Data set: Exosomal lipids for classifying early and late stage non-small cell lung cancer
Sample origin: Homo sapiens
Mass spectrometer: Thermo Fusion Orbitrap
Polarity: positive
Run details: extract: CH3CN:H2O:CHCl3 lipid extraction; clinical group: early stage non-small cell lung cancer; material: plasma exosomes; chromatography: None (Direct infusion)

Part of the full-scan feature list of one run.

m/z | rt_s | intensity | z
601.394 | 211 | 6.3e4 | -
767.535 | 211 | 6.3e4 | -
415.254 | 211 | 5.2e4 | -
282.279 | 211 | 5.1e4 | -
259.282 | 211 | 4.7e4 | -
423.275 | 211 | 4.7e4 | -
259.190 | 211 | 4.5e4 | -
844.795 | 217 | 5.5e4 | -
854.584 | 217 | 4.9e4 | -
388.342 | 222 | 6.3e4 | -
283.190 | 222 | 5.8e4 | -
359.204 | 222 | 4.1e4 | -
445.288 | 227 | 7.7e4 | -
828.809 | 227 | 7.3e4 | -
752.156 | 227 | 6.3e4 | -
628.859 | 227 | 6.0e4 | -
669.180 | 227 | 5.9e4 | -
671.848 | 227 | 5.8e4 | -
465.218 | 227 | 5.8e4 | -
356.372 | 227 | 5.8e4 | -
188.128 | 227 | 5.5e4 | -
204.089 | 227 | 5.3e4 | -
272.186 | 227 | 5.2e4 | -
490.869 | 227 | 5.0e4 | -
487.999 | 227 | 4.9e4 | -
766.575 | 227 | 4.7e4 | -
771.854 | 227 | 4.7e4 | -
858.618 | 227 | 4.0e4 | -
650.097 | 233 | 5.1e4 | -
637.854 | 233 | 5.0e4 | -
903.741 | 238 | 6.2e4 | -
815.700 | 238 | 5.6e4 | -
590.392 | 243 | 2.0e5 | -
723.139 | 243 | 7.6e4 | -
836.617 | 243 | 5.7e4 | -
674.593 | 243 | 5.1e4 | -
1057.916 | 243 | 3.9e4 | -
629.862 | 243 | 3.7e4 | -
904.832 | 249 | 7.7e4 | -
907.773 | 249 | 5.2e4 | -
